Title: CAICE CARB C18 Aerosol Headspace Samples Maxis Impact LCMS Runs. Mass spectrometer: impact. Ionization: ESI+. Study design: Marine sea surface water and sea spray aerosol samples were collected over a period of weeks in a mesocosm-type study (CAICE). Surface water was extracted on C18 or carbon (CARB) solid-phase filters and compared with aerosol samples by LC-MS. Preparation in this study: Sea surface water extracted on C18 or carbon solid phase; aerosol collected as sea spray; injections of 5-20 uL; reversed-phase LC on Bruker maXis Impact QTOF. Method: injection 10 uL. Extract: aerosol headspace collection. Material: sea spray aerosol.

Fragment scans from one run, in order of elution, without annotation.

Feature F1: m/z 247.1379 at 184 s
# TOP, > 60 %
229.1342; 201.1393; 132.0678
# HIGH, 25–60 %
145.0756
# MID, 5–25 %
230.1359; 202.1412; 187.1217; 146.0821; 133.0736; 131.0602
# LOW, ≤ 5 %
231.1389; 212.1252; 211.1242; 203.1470; 201.1028; 199.1323; 188.1278; 175.1230; 173.1069; 172.0994; 171.0941; 170.0836; 159.0928; 159.0549; 158.0845; 157.0794; 119.0588; 98.9774

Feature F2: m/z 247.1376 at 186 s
# TOP, > 60 %
229.1345; 201.1400
# HIGH, 25–60 %
245.1661; 187.1223; 145.0757; 132.0681
# MID, 5–25 %
230.1365; 229.1696; 227.1549; 202.1418; 186.1078; 171.0934; 160.0979; 159.0902; 158.0813; 156.0672; 147.0870; 146.0830; 133.0737; 131.0593; 119.0607
# LOW, ≤ 5 %
203.1530; 203.0296; 188.1246; 177.0246; 175.1217; 173.1064; 172.1004; 159.0543; 145.0119; 131.9871; 123.0793; 113.9302; 88.8985; 72.9221; 47.9409

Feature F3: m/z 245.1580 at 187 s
# TOP, > 60 %
146.0827; 145.0757
# HIGH, 25–60 %
201.1372; 187.1241; 119.0605
# MID, 5–25 %
243.1540; 230.1418; 229.1364; 227.1547; 203.1527; 188.1291; 183.0897; 175.1210; 173.1131; 172.1024; 171.0918; 160.1000; 159.0906; 159.0559; 158.0834; 147.0894; 133.0724; 132.0678; 131.0609
# LOW, ≤ 5 %
203.0553; 194.0970; 183.0252; 168.1173; 149.0679; 146.8884; 143.9913; 129.0179; 124.9640; 107.0635; 75.9019; 74.0987

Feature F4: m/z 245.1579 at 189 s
# TOP, > 60 %
229.1699; 145.0744; 119.0590
# HIGH, 25–60 %
201.1380; 187.1244; 183.0009; 171.0921; 146.0825; 133.0755; 132.0669; 131.0610
# MID, 5–25 %
211.7523; 201.1065; 199.1158; 199.0850; 188.1397; 187.0176; 182.0874; 179.0359; 173.1095; 167.0823; 163.0152; 161.0258; 158.0867; 157.1056; 147.0884; 145.0240; 145.0070; 137.1705; 127.0960; 119.0881; 116.9794; 109.0672; 98.9756; 85.8666; 62.9242

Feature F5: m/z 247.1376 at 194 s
# TOP, > 60 %
215.1185; 187.1236; 132.0680
# HIGH, 25–60 %
145.0776; 131.0607
# MID, 5–25 %
216.1206; 189.1220; 188.1283; 187.0819; 174.1126; 173.1084; 159.0911; 158.0826; 147.0847; 146.0802; 133.0708; 119.0572
# LOW, ≤ 5 %
245.1645; 212.1310; 201.1364; 181.0371; 172.0977; 171.0870; 168.0776; 166.1213; 165.1729; 165.0272; 163.0228; 157.0814; 153.0026; 147.0571; 127.0849; 114.9493; 109.0631; 95.0485; 87.9990

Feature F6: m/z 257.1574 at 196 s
# TOP, > 60 %
132.0678; 131.0601
# HIGH, 25–60 %
199.1222; 145.0766
# MID, 5–25 %
215.1549; 200.1241; 197.1066; 187.1236; 186.1132; 185.1059; 183.0892; 173.9614; 172.0992; 171.0916; 170.0847; 169.0740; 159.0933; 150.9665; 149.0194; 143.0051; 142.9543; 133.0744; 132.9573; 119.0601; 114.9479; 104.0454; 98.9740
# LOW, ≤ 5 %
239.1521; 215.1978; 153.0199; 141.0182; 139.0736; 129.9706; 128.0664; 107.0800; 64.9982

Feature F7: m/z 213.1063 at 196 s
# TOP, > 60 %
132.9589
# HIGH, 25–60 %
149.9635; 142.9538; 138.0924; 114.9474
# MID, 5–25 %
211.0986; 194.0751; 191.9691; 184.0819; 183.0898; 173.9607; 170.0671; 158.9430; 156.1028; 150.9663; 150.0895; 148.9813; 148.1177; 140.9580; 139.0763; 137.1007; 137.0821; 137.0598; 136.1175; 131.9502; 123.0793; 122.0937; 113.9516; 111.0855; 110.0933; 109.0634; 107.0847; 101.0839; 97.0613; 97.0416; 91.0555

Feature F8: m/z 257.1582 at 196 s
# TOP, > 60 %
132.0682; 131.0597
# HIGH, 25–60 %
187.1234
# MID, 5–25 %
215.1576; 199.1233; 186.1142; 185.1098; 184.0948; 183.0941; 173.9598; 173.1058; 172.0990; 171.0923; 170.0859; 169.0776; 150.9688; 146.0797; 145.0766; 142.9533; 133.0742; 132.9581; 124.0748; 119.0580; 104.0495; 98.9741
# LOW, ≤ 5 %
241.1297; 239.1533; 209.1100; 200.1288; 159.0916; 155.0093; 149.0720; 133.9665; 131.9477; 114.9470; 107.0826

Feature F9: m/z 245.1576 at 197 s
# TOP, > 60 %
175.1227
# HIGH, 25–60 %
187.1263; 132.0669
# MID, 5–25 %
229.0883; 227.1535; 215.1179; 189.1394; 189.1006; 182.0527; 178.9220; 176.1606; 176.1272; 174.1078; 173.1082; 172.1103; 171.1060; 168.9667; 165.0988; 160.0973; 159.0892; 150.0895; 146.0806; 145.0741; 144.8613; 140.0197; 131.0584; 130.0545; 124.1234; 124.0210; 123.0738; 120.9946; 119.0625; 111.0408; 109.0671; 106.9448; 98.9779

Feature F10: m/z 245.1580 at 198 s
# TOP, > 60 %
175.1233
# HIGH, 25–60 %
132.0677
# MID, 5–25 %
229.1728; 229.1363; 221.0633; 215.1210; 202.1099; 201.1329; 187.1226; 176.1253; 173.1060; 172.1017; 161.1060; 154.0671; 149.0461; 147.0894; 145.0750; 133.0705; 131.0656; 123.1191; 123.0805; 119.0605; 114.9728
# LOW, ≤ 5 %
211.1018; 188.1197; 182.1039; 179.0439; 178.1191; 161.0837; 159.0583; 146.0820; 139.0048; 137.0937; 125.0908; 121.0992; 111.0534

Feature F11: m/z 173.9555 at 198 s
# TOP, > 60 %
132.0679; 131.0607
# HIGH, 25–60 %
157.0769; 133.0751
# MID, 5–25 %
171.0903; 160.1009; 159.0910; 158.0849; 157.1006; 146.0866; 145.0768; 145.0408; 141.0546; 139.0097; 133.9983; 132.0931; 130.9632; 129.0550; 126.0937; 119.0574; 117.0741; 117.0526; 116.0585; 114.9450; 112.9943; 104.0497; 98.9723; 94.9135; 89.0018

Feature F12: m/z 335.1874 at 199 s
# TOP, > 60 %
243.1503
# MID, 5–25 %
319.1452; 317.1878; 275.1251; 262.1594; 261.1602; 244.1523; 229.1343; 219.0529; 217.0616; 216.1543; 215.1559; 207.0771; 189.0245; 132.0671
# LOW, ≤ 5 %
299.1707; 272.1229; 259.1660; 251.1204; 249.1139; 230.1188; 211.1214; 205.1690; 194.1132; 176.9982; 155.0981; 149.0946; 148.1177; 147.0571; 146.0818; 145.0809; 138.0967; 119.0772; 111.0722; 97.0481; 96.9893

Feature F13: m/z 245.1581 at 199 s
# TOP, > 60 %
187.1222; 175.1202; 145.0804; 132.0671
# HIGH, 25–60 %
229.1665; 227.1584; 225.0728; 215.1588; 194.1108; 188.1214; 186.1212; 183.1732; 183.0844; 175.9780; 171.0799; 163.1532; 161.1056; 158.0950; 151.0753; 149.9822; 146.0790; 131.0587; 123.0784; 119.0577; 109.0672; 107.0887; 99.0409; 98.9744; 94.0673; 51.0056
# MID, 5–25 %
243.1475; 159.0946; 121.0952; 94.0507; 55.0573; 50.0485

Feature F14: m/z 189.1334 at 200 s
# TOP, > 60 %
132.0681
# MID, 5–25 %
145.0765; 133.0714; 131.0605
# LOW, ≤ 5 %
147.0874; 146.0827; 134.0745; 119.0593

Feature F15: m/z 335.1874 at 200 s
# TOP, > 60 %
243.1495
# HIGH, 25–60 %
215.1577; 132.0674
# MID, 5–25 %
333.1812; 315.1065; 287.1767; 273.1133; 269.1754; 263.1702; 261.1614; 245.1535; 244.1982; 244.1496; 214.0096; 213.0420; 199.9586; 195.1245; 194.1214; 188.1023; 176.9929; 174.9722; 169.1140; 167.1235; 165.9686; 160.0581; 155.0535; 151.1022; 148.1056; 147.0777; 145.9090; 145.0777; 144.0772; 133.0732; 120.0754; 103.0346; 95.0562

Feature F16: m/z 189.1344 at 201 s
# TOP, > 60 %
132.0687
# MID, 5–25 %
145.0765; 133.0715; 131.0602; 119.0594
# LOW, ≤ 5 %
146.0824

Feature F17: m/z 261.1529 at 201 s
# TOP, > 60 %
243.1508
# HIGH, 25–60 %
215.1552; 132.0680
# MID, 5–25 %
244.1537; 216.1578; 145.0760; 131.0600
# LOW, ≤ 5 %
245.1556; 173.1065; 172.1005; 171.0905; 159.0922; 158.0840; 146.0813; 133.0724

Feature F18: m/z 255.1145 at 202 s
# TOP, > 60 %
149.0961; 132.0686; 131.0587
# HIGH, 25–60 %
239.1537; 199.1227; 187.1202; 184.0989; 145.0740; 142.9537; 128.1049
# MID, 5–25 %
237.1088; 215.1514; 214.0458; 199.0094; 191.9731; 186.1169; 183.0897; 173.9844; 173.1027; 171.0938; 170.0791; 169.0843; 160.0756; 158.9419; 150.0978; 149.9622; 139.0213; 138.0850; 136.0748; 133.0733; 132.9574; 122.0511; 119.0891; 116.9240; 98.9734; 95.0814

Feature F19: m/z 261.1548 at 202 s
# TOP, > 60 %
243.1511
# HIGH, 25–60 %
215.1558; 132.0683
# MID, 5–25 %
244.1535; 216.1580; 145.0761; 133.0733; 131.0600
# LOW, ≤ 5 %
245.1562; 201.1387; 187.1222; 173.1065; 172.0989; 171.0921; 159.0911; 158.0838; 146.0821

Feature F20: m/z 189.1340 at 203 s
# TOP, > 60 %
132.0681
# MID, 5–25 %
145.0761; 133.0710; 131.0599; 119.0601
# LOW, ≤ 5 %
147.0910; 146.0817; 134.0737; 111.0811; 104.0473

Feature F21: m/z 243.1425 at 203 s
# TOP, > 60 %
145.0770; 132.0671; 98.9730
# HIGH, 25–60 %
241.1576; 224.1204; 215.1543; 131.0610
# MID, 5–25 %
229.1708; 221.9775; 219.0217; 207.0959; 201.0142; 200.9860; 189.1528; 183.0939; 183.0276; 182.9658; 175.1246; 173.0177; 169.0724; 167.9985; 167.1053; 157.0680; 147.1076; 145.0981; 133.0657; 131.0837; 128.1113; 124.0674; 123.1189; 122.1123; 119.0584; 113.0700; 108.0796; 107.0660; 99.9771

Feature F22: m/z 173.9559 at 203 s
# TOP, > 60 %
132.0684
# HIGH, 25–60 %
131.0593; 119.0598
# MID, 5–25 %
169.0543; 160.0856; 159.0928; 158.9653; 156.9858; 155.0087; 153.0147; 149.0969; 146.0804; 145.0742; 133.0684; 132.9544; 131.0891; 129.0425; 128.0595; 116.9771; 116.9384; 107.0845; 104.0455; 98.9774; 96.9129; 90.8839; 77.9969; 77.0095
# LOW, ≤ 5 %
134.1339

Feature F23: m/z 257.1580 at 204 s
# TOP, > 60 %
132.0677; 131.0594
# HIGH, 25–60 %
145.0760
# MID, 5–25 %
243.1491; 239.1529; 215.1550; 199.1228; 187.1233; 186.1135; 185.1040; 184.0971; 183.0946; 171.0919; 170.0841; 133.0722; 132.9587
# LOW, ≤ 5 %
237.1404; 200.1228; 197.1073; 188.1288; 186.1372; 173.9617; 173.1081; 172.0992; 169.0758; 159.0921; 159.0564; 157.0774; 149.9609; 146.0835; 142.9525; 131.9487; 119.0613; 114.9461; 104.0440; 98.9748

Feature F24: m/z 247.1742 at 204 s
# TOP, > 60 %
229.1703; 132.0675
# HIGH, 25–60 %
145.0757; 131.0596
# MID, 5–25 %
245.1638; 230.1726; 201.1346; 173.1096; 171.0924; 159.0921; 158.0829; 153.0891; 146.0809; 133.0716; 119.0604
# LOW, ≤ 5 %
227.0967; 217.2623; 195.1120; 188.1254; 185.9257; 185.1046; 172.0991; 166.0580; 163.0217; 161.9756; 158.0456; 157.0754; 151.0408; 147.0970; 144.9687; 137.1796; 134.0775; 129.0289; 116.9663; 109.9828

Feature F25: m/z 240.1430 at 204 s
# TOP, > 60 %
133.0751; 106.0637
# HIGH, 25–60 %
223.1232; 116.0486; 108.0783
# MID, 5–25 %
224.1250; 134.0765; 134.0601; 132.0861; 132.0685; 131.0604; 118.0640; 117.0537; 98.9742; 93.0547; 91.0531
# LOW, ≤ 5 %
224.1783; 206.1068; 206.0526; 199.0121; 196.1216; 195.0814; 181.0887; 171.0895; 161.1314; 160.0754; 159.0946; 158.0915; 145.0669; 134.1026; 124.0705; 122.0664; 114.0313; 107.0723; 105.0813; 89.0448

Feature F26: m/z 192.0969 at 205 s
# TOP, > 60 %
150.0914; 149.0830; 134.0599
# HIGH, 25–60 %
108.0794; 107.0712
# MID, 5–25 %
174.0940; 151.0939; 148.0776; 135.0635; 133.0735; 132.0795; 131.0698; 120.0811; 106.0636
# LOW, ≤ 5 %
190.1439; 190.0855; 181.0737; 175.0986; 165.0782; 164.0730; 145.0761; 139.1292; 133.8302; 132.9586; 131.9778; 122.0935; 122.0583; 121.0849; 117.0568; 114.9455; 114.0236; 109.0842; 108.9884; 98.9696; 93.0555; 72.0248

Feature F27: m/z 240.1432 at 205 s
# TOP, > 60 %
133.0757; 116.0490; 108.0803
# HIGH, 25–60 %
223.1247; 106.0639
# MID, 5–25 %
224.1275; 222.1210; 208.1050; 207.0953; 197.1174; 183.0977; 179.0898; 160.0353; 160.0152; 159.0023; 146.0943; 145.1006; 144.0556; 136.9469; 132.0658; 131.0621; 123.0838; 122.0716; 121.0645; 119.0620; 118.0665; 117.0531; 107.0675; 102.1221; 98.9735; 93.0664; 93.0536; 91.0542; 73.9190; 62.9226; 62.0313

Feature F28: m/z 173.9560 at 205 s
# TOP, > 60 %
132.0678
# MID, 5–25 %
162.9186; 157.0681; 152.0226; 147.0908; 146.0848; 145.0733; 139.0002; 133.0973; 133.0706; 131.9527; 131.0592; 126.9749; 123.9102; 122.0006; 121.0229; 119.0656; 113.9642; 112.9876; 109.0651; 102.0819; 98.9758; 92.0422; 82.9361
# LOW, ≤ 5 %
154.9791; 131.9709; 123.8637; 110.9712; 62.9005

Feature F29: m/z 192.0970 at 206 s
# TOP, > 60 %
150.0920; 134.0602
# HIGH, 25–60 %
149.0828; 108.0802
# MID, 5–25 %
174.0924; 151.0939; 148.0765; 135.0645; 132.9573; 131.0725; 122.0930; 117.0557; 107.0711; 106.0647
# LOW, ≤ 5 %
181.0763; 179.0998; 173.9607; 164.0719; 157.0209; 150.0553; 142.9530; 141.1798; 133.0684; 132.0792; 130.0651; 127.1499; 120.8874; 120.0804; 114.9441; 109.0815; 93.0590; 79.0954; 75.0071; 71.0090; 63.9729; 48.9320

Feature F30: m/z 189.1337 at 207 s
# TOP, > 60 %
150.0903; 149.0834; 134.0591; 132.0686
# HIGH, 25–60 %
174.0912; 131.0598; 108.0810; 107.0718; 106.0654
# MID, 5–25 %
187.1250; 181.0794; 164.0655; 150.9995; 150.9653; 148.0751; 146.0244; 145.0830; 132.9621; 131.9482; 129.0947; 128.9908; 126.1607; 125.1286; 124.9977; 122.0908; 120.8590; 119.0577; 116.9687; 114.9509; 108.0106; 105.9824; 99.0626; 80.0958; 52.0033

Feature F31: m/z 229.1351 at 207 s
# TOP, > 60 %
218.0783; 199.1187; 195.0484; 185.0863; 184.1002; 183.0844; 183.0629; 175.0485; 172.9997; 169.9659; 167.0335; 165.0141; 164.9046; 160.0971; 159.0634; 157.0909; 155.0708; 151.1217; 150.0870; 150.0577; 149.0072; 147.1199; 147.0619; 144.0557; 137.0914; 134.1111; 133.0836; 131.0580; 123.0794; 111.0701; 81.0311
# HIGH, 25–60 %
210.1231; 189.9717; 153.1010; 141.0192; 107.0785

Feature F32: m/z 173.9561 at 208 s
# TOP, > 60 %
132.0672
# HIGH, 25–60 %
145.0771; 133.0724
# MID, 5–25 %
162.8806; 159.0960; 155.9860; 155.9512; 155.0461; 151.0728; 146.0858; 145.0983; 139.0080; 131.9527; 131.8294; 131.0596; 129.0563; 119.0587; 115.9622; 112.0953; 107.0682; 104.0545; 98.9721; 92.0480; 91.0433; 77.0829
# LOW, ≤ 5 %
134.1479; 102.0318

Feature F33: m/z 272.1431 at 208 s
# TOP, > 60 %
138.0883
# HIGH, 25–60 %
257.1724; 240.2029; 230.0916; 214.9833; 213.1378; 210.9347; 209.1253; 191.9679; 189.0930; 184.9809; 184.0882; 182.0901; 173.9634; 168.9977; 167.0669; 165.0919; 159.0955; 158.1092; 157.0815; 157.0209; 154.0300; 152.1061; 151.1051; 150.0909; 146.0917; 145.0767; 140.9625; 133.1066; 128.8259; 123.0793; 122.0952; 119.0598; 115.0521; 95.0814; 94.0661

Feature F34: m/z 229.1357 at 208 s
# TOP, > 60 %
123.0795; 119.0599; 109.0630; 97.0618
# HIGH, 25–60 %
209.8900; 202.0841; 201.1018; 187.7962; 185.9449; 181.0130; 175.1116; 175.0905; 170.0774; 170.0566; 169.0752; 168.0450; 161.9809; 159.9574; 156.9287; 147.0812; 145.1030; 142.0530; 141.0097; 136.1131; 134.0765; 131.0590; 129.0743; 126.0579; 125.0944; 123.1235; 118.0660; 111.0807; 110.0664; 97.0246; 95.0487; 93.0716

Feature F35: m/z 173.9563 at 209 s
# TOP, > 60 %
132.0693
# HIGH, 25–60 %
145.0754; 131.0576; 119.0591
# MID, 5–25 %
171.0929; 170.0851; 165.0195; 161.9834; 160.0933; 158.0742; 157.0731; 147.0957; 146.0836; 143.0003; 141.9274; 134.9599; 133.0749; 132.8932; 131.1544; 130.0635; 130.0431; 128.0619; 126.9660; 121.0098; 119.0186; 118.0566; 117.0504; 102.0318; 101.8731; 100.9679; 98.9728; 98.9595; 95.0834; 92.0422

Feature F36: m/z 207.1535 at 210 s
# TOP, > 60 %
131.0599
# MID, 5–25 %
205.1633; 205.1244; 201.1104; 192.0954; 189.0163; 188.1097; 175.0880; 172.0956; 171.0305; 170.9967; 165.0195; 163.0177; 161.0938; 152.0619; 148.1093; 143.0788; 139.0097; 136.9261; 136.1175; 135.1032; 134.0650; 133.0722; 132.9529; 132.0625; 128.1047; 128.0475; 124.9907; 120.0492; 119.0642; 112.9496; 108.0747; 105.0509; 104.0500; 83.0576; 66.0947

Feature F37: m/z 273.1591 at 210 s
# TOP, > 60 %
271.1496; 255.1464; 195.0956; 173.9607; 173.1096; 171.0908; 169.0794; 133.0745; 132.0687; 131.0611; 123.0781; 119.0587
# HIGH, 25–60 %
270.0831; 232.0202; 227.1526; 193.0603; 191.9735; 185.1026; 175.0880; 175.0327; 173.9872; 167.1077; 165.0860; 153.9930; 150.9629; 149.9667; 145.9643; 135.0824; 132.9571; 130.9581; 125.0997; 120.9946; 120.0645; 105.0713; 99.9613; 71.9945

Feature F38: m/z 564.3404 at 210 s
# TOP, > 60 %
547.3360; 177.1126; 133.0873
# HIGH, 25–60 %
134.0911
# MID, 5–25 %
548.3306; 503.3139; 459.2781; 449.2176; 441.0281; 407.0994; 400.2156; 397.2366; 371.0844; 344.0233; 327.2623; 315.0148; 286.2634; 284.1644; 271.1003; 236.1243; 223.0903; 221.1386; 221.0189; 219.1169; 210.0831; 205.1405; 195.1206; 179.1237; 178.1152; 175.7965; 175.0974; 172.0385; 135.0963; 132.0739; 117.0935; 89.0570

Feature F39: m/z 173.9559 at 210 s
# TOP, > 60 %
132.0687
# HIGH, 25–60 %
133.0720; 131.0600
# MID, 5–25 %
165.0144; 159.0950; 159.0508; 150.9727; 147.1150; 147.0890; 146.0795; 145.0805; 144.0796; 139.0050; 132.9919; 120.0654; 119.0641; 116.0840; 115.9536; 112.9919; 109.8662; 99.0706; 99.0547; 98.9657; 92.0423
# LOW, ≤ 5 %
144.9522; 138.9628; 113.9643

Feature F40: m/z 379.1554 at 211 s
# TOP, > 60 %
131.0603
# MID, 5–25 %
300.6825; 298.9540; 298.3354; 296.1310; 291.2102; 284.0537; 281.9192; 279.0453; 277.1055; 263.0959; 256.9560; 236.0173; 225.0920; 217.9549; 203.0892; 194.1199; 190.1745; 184.9781; 180.0884; 173.0336; 171.0929; 166.1198; 159.0558; 156.9909; 153.1108; 151.0867; 149.1189; 149.0946; 135.0754; 133.1065; 133.0813; 133.0630; 126.1025; 104.0491; 91.0604
